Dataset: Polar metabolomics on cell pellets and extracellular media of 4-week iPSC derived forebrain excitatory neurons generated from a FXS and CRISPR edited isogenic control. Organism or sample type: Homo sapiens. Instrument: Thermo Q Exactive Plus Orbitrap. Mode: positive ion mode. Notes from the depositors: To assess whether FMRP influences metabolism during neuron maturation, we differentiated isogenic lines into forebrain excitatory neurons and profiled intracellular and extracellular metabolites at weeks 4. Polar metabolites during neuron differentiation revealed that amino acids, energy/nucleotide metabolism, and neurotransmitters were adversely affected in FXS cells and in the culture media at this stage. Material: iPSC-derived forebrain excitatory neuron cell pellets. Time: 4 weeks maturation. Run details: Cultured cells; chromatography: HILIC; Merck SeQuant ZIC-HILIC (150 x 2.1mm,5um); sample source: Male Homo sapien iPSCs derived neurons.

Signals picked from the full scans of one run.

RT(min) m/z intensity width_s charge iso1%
10.37 94.046 5.6e4 20 - -
10.37 316.961 5.4e4 23 - -
10.37 180.138 4.4e4 12 - -
10.37 113.060 4.2e4 15 - -
10.37 88.073 4.1e4 15 - -
10.37 120.048 3.8e4 10 - -
10.39 379.916 8.6e4 38 - -
10.39 127.123 5.9e4 68 - -
10.39 121.076 5.2e4 15 - -
10.39 373.911 4.6e4 13 - -
10.39 133.076 3.6e4 10 - -
10.42 340.081 2.1e5 15 - -
10.42 175.144 1.7e5 17 - -
10.42 300.892 8.4e4 25 - -
10.42 284.961 5.0e4 22 - -
10.42 280.162 4.7e4 32 - -
10.42 150.055 4.3e4 23 - -
10.44 323.145 5.1e5 20 1 13
10.44 126.128 6.2e4 99 - -
10.44 383.218 6.1e4 102 - -
10.44 232.170 5.5e4 9 - -
10.44 186.077 4.9e4 26 - -
10.44 290.269 4.5e4 17 - -
10.47 262.907 2.0e5 20 - -
10.47 238.038 1.4e5 13 - -
10.47 645.131 1.1e5 13 - -
10.47 239.128 6.9e4 82 - -
10.47 195.113 6.5e4 42 - -
10.47 259.957 4.5e4 12 - -
10.49 87.092 1.0e6 17 - -
10.49 132.077 9.6e5 55 - -
10.49 74.061 8.8e5 44 - -
10.49 76.076 5.4e5 19 - -
10.49 828.758 1.1e5 26 - -
10.49 358.234 5.9e4 30 - -
10.49 211.108 5.4e4 42 - -
10.49 164.107 4.7e4 22 - -
10.49 185.184 4.7e4 17 - -
10.49 254.175 4.6e4 36 - -
10.49 194.154 4.0e4 10 - -
10.49 244.033 3.7e4 10 - -
10.52 337.179 9.3e4 48 - -
10.52 164.092 6.0e4 26 - -
10.52 228.123 4.4e4 10 - -
10.52 225.124 3.8e4 17 - -
10.54 292.142 8.9e4 81 - -
10.54 679.104 3.9e4 6 - -
10.56 828.089 3.9e5 19 2 59
10.56 710.364 3.6e5 23 - -
10.56 709.648 2.1e5 16 - -
10.56 657.123 1.7e5 28 - -
10.56 444.032 1.2e5 19 - -
10.56 708.511 9.1e4 91 - -
10.56 215.094 5.1e4 30 - -
10.56 124.044 4.1e4 17 - -
10.59 162.113 1.2e5 38 - -
10.59 213.094 8.2e4 60 - -
10.59 270.148 7.1e4 62 - -
10.59 313.176 6.4e4 93 - -
10.59 286.238 5.8e4 39 - -
10.59 184.133 4.9e4 109 - -
10.59 186.961 4.9e4 29 - -
10.59 160.181 3.9e4 15 - -
10.61 224.112 2.8e5 204 - -
10.61 248.077 1.0e5 15 - -
10.61 621.068 6.7e4 16 - -
10.61 215.103 4.6e4 13 - -
10.64 828.423 3.8e5 15 - -
10.64 621.444 2.1e5 19 - -
10.64 621.569 1.6e5 19 - -
10.64 755.090 8.9e4 17 - -
10.64 259.092 8.0e4 10 - -
10.64 137.107 4.7e4 28 - -
10.64 203.184 4.3e4 17 - -
10.64 281.164 4.2e4 26 - -
10.66 709.934 8.0e5 20 - -
10.66 710.078 7.3e5 17 - -
10.66 827.922 2.9e5 19 3 150
10.66 188.176 2.2e5 30 - -
10.66 710.507 1.8e5 17 - -
10.66 277.103 1.8e5 15 - -
10.66 710.651 1.3e5 23 - -
10.66 993.705 9.5e4 17 - -
10.66 302.146 9.1e4 12 - -
10.66 828.924 6.6e4 15 - -
10.66 310.087 6.6e4 38 - -
10.66 70.571 5.9e4 17 - -
10.66 993.302 5.8e4 10 - -
10.66 377.185 5.5e4 25 - -
10.66 263.146 4.1e4 20 - -
10.66 167.107 3.7e4 9 - -
10.69 90.092 1.1e6 6 - -
10.69 709.791 5.3e5 22 - -
10.69 710.221 5.2e5 25 - -
10.69 309.166 3.7e5 16 - -
10.69 621.319 2.0e5 17 - -
10.69 262.051 1.8e5 19 - -
10.69 621.193 1.6e5 26 - -
10.69 212.085 8.7e4 32 - -
10.69 326.280 5.2e4 28 - -
10.69 105.074 4.9e4 13 - -
10.69 209.139 4.8e4 16 - -
10.69 235.181 4.4e4 10 - -
10.69 197.092 4.3e4 10 - -
10.69 175.119 4.1e4 12 - -
10.69 297.242 3.4e4 9 - -
10.71 83.061 8.3e5 89 1 5
10.71 484.117 2.1e5 15 - -
10.71 651.115 1.3e5 19 - -
10.71 827.754 8.9e4 28 - -
10.71 156.070 6.0e4 39 - -
10.71 112.040 5.6e4 43 - -
10.71 153.288 4.7e4 6 - -
10.71 189.123 4.5e4 36 - -
10.71 212.128 4.3e4 23 - -
10.71 200.201 3.9e4 9 - -
10.73 669.079 5.5e5 16 1 41
10.73 280.169 2.4e5 55 - -
10.73 74.099 1.0e5 28 - -
10.73 657.149 9.1e4 15 - -
10.73 306.076 8.4e4 19 - -
10.73 231.044 5.7e4 9 - -
10.73 173.092 5.1e4 61 - -
10.73 167.154 4.9e4 35 - -
10.73 365.207 4.6e4 33 - -
10.73 134.081 3.6e4 20 - -
10.76 104.071 8.2e5 13 - -
10.76 263.087 2.8e5 17 - -
10.76 308.082 1.3e5 23 - -
10.76 711.126 1.1e5 15 - -
10.76 212.085 8.6e4 36 - -
10.76 225.123 6.1e4 7 - -
10.76 127.062 5.5e4 29 - -
10.76 311.269 5.3e4 13 - -
10.76 183.113 4.9e4 12 - -
10.76 184.065 4.2e4 9 - -
10.78 87.092 1.1e6 25 - -
10.78 249.072 5.1e5 16 1 11
10.78 245.077 1.4e5 15 - -
10.78 271.054 1.0e5 15 - -
10.78 733.107 8.5e4 22 - -
10.78 120.102 6.5e4 215 - -
10.78 257.153 6.4e4 41 - -
10.78 309.227 5.3e4 46 - -
10.78 195.088 4.8e4 44 - -
10.78 98.985 4.3e4 16 - -
10.81 388.181 1.3e5 30 - -
10.81 269.169 6.5e4 70 - -
10.81 232.170 5.4e4 22 - -
10.81 314.269 4.5e4 22 - -
10.81 107.086 3.5e4 17 - -
10.83 502.003 1.5e5 20 - -
10.83 547.972 8.1e4 16 - -
10.83 170.081 5.0e4 84 - -
10.83 340.268 4.7e4 12 - -
10.83 114.105 4.7e4 28 - -
10.83 143.118 3.6e4 6 - -
10.85 484.976 3.1e5 17 - -
10.85 506.960 8.9e4 16 - -
10.85 142.939 8.0e4 12 - -
10.85 188.116 6.7e4 15 - -
10.85 375.224 5.2e4 16 - -
10.85 172.112 4.7e4 36 - -
10.85 164.921 4.7e4 10 - -
10.88 166.123 6.1e4 58 - -
10.88 284.961 5.3e4 46 - -
10.88 216.123 5.0e4 49 - -
10.88 160.116 4.5e4 76 - -
10.88 530.034 3.7e4 9 - -
10.90 164.092 4.1e4 10 - -
10.93 113.060 5.1e4 52 - -
10.93 200.237 4.6e4 32 - -
10.93 88.079 4.5e4 12 - -
10.93 105.034 4.4e4 35 - -
10.93 528.940 4.0e4 10 - -
10.95 284.197 3.0e5 399 - -
10.95 297.057 9.8e4 16 - -
10.95 244.033 5.3e4 13 - -
10.95 354.007 4.4e4 10 - -
10.98 236.998 1.4e5 15 - -
10.98 256.030 6.2e4 10 - -
10.98 132.056 4.1e4 30 - -
10.98 197.092 3.5e4 13 - -
11.00 218.150 5.9e4 13 - -
11.00 159.157 4.0e4 15 - -
11.00 126.103 4.0e4 10 - -
11.05 81.070 7.5e4 155 - -
11.05 357.934 7.3e4 49 - -
11.05 71.069 7.3e4 264 - -
11.05 606.084 6.7e4 12 - -
11.05 201.160 5.1e4 52 - -
11.05 223.169 4.2e4 9 - -
11.05 116.067 4.0e4 13 - -
11.05 126.078 3.9e4 12 - -
11.05 183.102 3.5e4 13 - -
11.07 206.055 6.2e4 48 - -
11.07 164.107 4.4e4 12 - -
11.07 222.149 3.4e4 13 - -
11.07 192.102 3.3e4 9 - -
11.10 298.187 3.0e5 22 - -
11.10 380.858 1.0e5 38 - -
11.10 197.129 6.4e4 125 - -
11.10 556.137 4.4e4 6 - -
11.10 112.040 4.2e4 23 - -
11.10 132.121 3.6e4 13 - -
11.12 104.071 6.9e5 26 - -
11.12 300.892 1.5e5 88 - -
11.12 322.874 8.1e4 78 - -
11.12 191.180 6.0e4 93 - -
11.12 186.961 4.8e4 55 - -
11.12 358.876 4.5e4 10 - -
11.12 152.057 4.5e4 28 - -
11.12 258.243 4.4e4 36 - -
11.12 186.149 4.2e4 10 - -
11.12 194.154 4.1e4 57 - -
11.12 440.825 3.8e4 10 - -
11.12 165.071 3.3e4 10 - -
11.14 311.269 5.8e4 35 - -
11.14 215.158 5.2e4 118 - -
11.17 483.992 9.6e4 20 - -
11.17 330.073 9.5e4 77 - -
11.17 281.164 5.5e4 52 - -
11.17 200.128 5.0e4 58 - -
11.17 228.171 4.8e4 49 - -
11.17 172.146 4.4e4 12 - -
11.17 123.117 3.7e4 13 - -
11.17 108.056 3.7e4 13 - -
11.19 87.092 1.1e6 49 - -
11.19 96.081 8.1e5 118 - -
11.19 281.939 8.2e4 84 - -
11.19 137.107 5.0e4 52 - -
11.19 285.200 4.6e4 58 - -
11.19 211.108 4.1e4 9 - -
11.19 235.181 3.6e4 19 - -
11.19 142.027 3.4e4 7 - -
11.22 140.082 1.7e5 152 - -
11.22 358.233 5.1e4 15 - -
11.22 232.170 5.0e4 7 - -
11.22 209.190 4.8e4 49 - -
11.22 110.097 4.7e4 13 - -
11.22 401.898 4.2e4 12 - -
11.22 340.268 4.2e4 22 - -
11.22 232.181 3.9e4 16 - -
11.22 217.191 3.3e4 16 - -
11.22 151.035 3.2e4 19 - -
11.24 183.975 1.8e5 83 - -
11.24 379.916 8.2e4 42 - -
11.24 382.866 8.1e4 80 - -
11.24 133.076 4.7e4 44 - -
11.24 175.098 4.6e4 9 - -
11.24 96.056 4.3e4 9 - -
11.24 240.925 4.0e4 25 - -
11.27 262.907 2.8e5 84 - -
11.27 278.910 5.5e4 62 - -
11.27 182.081 4.6e4 31 - -
11.29 205.004 5.8e4 87 - -
11.29 458.848 4.8e4 29 - -
11.31 179.093 5.1e4 28 - -
11.31 365.207 4.5e4 23 - -
11.31 209.154 3.5e4 10 - -
11.34 142.948 6.1e5 48 - -
11.34 278.881 8.7e4 65 - -
11.34 178.059 8.4e4 90 - -
11.34 215.103 4.4e4 35 - -
11.34 127.062 3.8e4 28 - -
11.36 156.084 5.0e4 19 - -
11.36 170.093 4.8e4 29 - -
11.36 102.067 4.8e4 38 - -
11.36 185.165 4.1e4 28 - -
11.36 136.112 4.0e4 19 - -
11.36 359.916 3.4e4 10 - -
11.39 150.103 4.6e4 29 - -
11.39 187.144 4.6e4 20 - -
11.39 112.040 4.4e4 36 - -
11.39 221.074 4.4e4 20 - -
11.39 133.101 3.5e4 10 - -
11.41 204.008 6.2e4 49 - -
11.41 259.957 4.6e4 71 - -
11.41 316.866 4.4e4 9 - -
11.41 183.113 4.4e4 13 - -
11.41 197.092 3.4e4 15 - -
11.41 126.103 3.4e4 16 - -
11.44 369.250 2.1e5 20 1 22
11.44 195.138 5.3e4 38 - -
11.44 275.038 4.8e4 9 - -
11.44 132.122 4.2e4 10 - -
11.44 228.123 3.6e4 17 - -
11.46 225.196 4.5e4 25 - -
11.48 185.129 1.0e5 26 - -
11.48 177.087 1.0e5 16 - -
11.48 424.102 1.0e5 13 - -
11.48 354.206 5.6e4 16 - -
11.48 235.181 4.5e4 23 - -
11.51 115.087 8.8e5 25 - -
11.51 116.067 5.4e4 23 - -
11.51 168.123 4.2e4 12 - -
11.51 279.102 3.9e4 36 - -
11.51 96.056 3.8e4 17 - -
11.51 132.089 3.2e4 10 - -
11.53 70.066 6.7e5 128 - -
11.53 357.250 1.0e5 17 - -
11.53 306.075 7.5e4 9 - -
11.53 179.128 5.9e4 10 - -
11.53 145.986 4.3e4 22 - -
11.53 272.186 4.0e4 36 - -
11.53 186.149 3.9e4 17 - -
11.53 105.074 3.9e4 13 - -
11.56 123.067 6.6e4 87 - -
11.56 389.345 4.7e4 33 - -
11.56 268.212 4.4e4 51 - -
11.56 179.118 4.1e4 13 - -
11.56 214.217 3.8e4 6 - -
11.56 183.102 3.7e4 25 - -
11.58 100.113 1.1e6 17 - -
11.58 83.050 4.9e4 84 - -
11.58 75.094 4.9e4 77 - -
11.58 182.118 4.0e4 17 - -
11.58 316.961 3.7e4 17 - -
11.61 133.101 4.8e4 22 - -
11.63 284.889 7.6e4 75 - -
11.63 297.916 6.0e4 78 - -
11.63 212.087 5.6e4 22 - -
11.63 167.154 5.3e4 52 - -
11.63 173.092 4.7e4 10 - -
11.63 192.138 4.6e4 45 - -
11.63 406.145 4.6e4 10 - -
11.63 234.149 4.4e4 15 - -
11.63 232.170 4.2e4 25 - -
11.63 197.092 3.6e4 10 - -
11.65 157.170 1.6e5 54 - -
11.65 153.091 4.8e4 13 - -
11.65 149.096 4.4e4 12 - -
11.65 182.024 4.2e4 13 - -
11.68 74.061 7.6e5 28 - -
11.68 209.154 3.7e4 22 - -
11.68 122.060 3.6e4 12 - -
11.68 180.138 3.4e4 12 - -
11.70 158.922 7.8e4 87 - -
11.70 164.107 4.2e4 29 - -
11.70 174.149 4.2e4 12 - -
11.73 189.135 1.5e5 17 - -
11.73 340.884 5.9e4 74 - -
11.73 163.087 4.3e4 17 - -
11.73 297.243 3.9e4 28 - -
11.75 405.009 4.9e4 6 - -
11.75 178.036 4.9e4 94 - -
11.75 359.916 4.6e4 15 - -
11.75 132.121 3.8e4 25 - -
11.75 258.243 3.5e4 15 - -
11.77 203.007 3.6e5 93 - -
11.77 213.639 5.0e4 13 - -
11.77 105.034 4.3e4 39 - -
11.77 186.944 4.0e4 6 - -
11.77 188.092 3.7e4 20 - -
11.80 303.921 9.8e4 73 - -
11.80 326.280 5.3e4 64 - -
11.80 239.932 5.2e4 36 - -
11.80 164.092 4.4e4 20 - -
11.82 138.074 1.1e6 6 - -
11.82 161.129 3.4e5 22 - -
11.82 144.102 2.4e5 30 - -
11.82 243.158 1.3e5 17 - -
11.82 186.197 6.8e4 91 - -
11.82 168.069 5.8e4 22 - -
11.82 545.981 4.3e4 9 - -
11.85 175.144 1.2e5 19 - -
11.85 122.007 9.4e4 59 - -
11.85 89.060 5.9e4 139 - -
11.85 582.273 4.8e4 23 - -
11.87 111.056 4.3e5 26 1 8
11.87 156.073 8.1e4 13 - -
11.87 103.087 6.9e4 78 - -
11.87 117.139 5.8e4 31 - -
11.87 137.984 4.7e4 17 - -
11.87 127.123 4.7e4 20 - -
11.87 165.071 4.3e4 26 - -
11.90 523.998 1.6e5 29 - -
11.90 200.237 4.5e4 10 - -
11.90 236.899 3.8e4 15 - -
11.92 242.907 7.1e4 55 - -
11.92 167.093 5.5e4 77 - -
11.92 286.958 5.3e4 26 - -
11.94 95.086 8.8e4 189 - -
11.94 429.279 5.8e4 167 - -
11.94 314.269 4.8e4 59 - -
11.94 185.165 4.6e4 9 - -
11.94 285.181 3.8e4 9 - -
11.94 179.118 3.6e4 16 - -
11.97 131.086 2.5e5 223 - -
11.97 152.057 1.0e5 17 - -
11.97 186.912 9.8e4 36 - -
11.97 280.984 5.9e4 57 - -
11.97 223.169 5.8e4 30 - -
11.97 130.123 5.6e4 73 - -
11.97 136.112 5.2e4 38 - -
11.97 201.160 5.0e4 54 - -
11.99 172.097 1.1e5 250 - -
11.99 225.196 5.7e4 7 - -
11.99 167.107 5.6e4 49 - -
11.99 75.094 4.8e4 19 - -
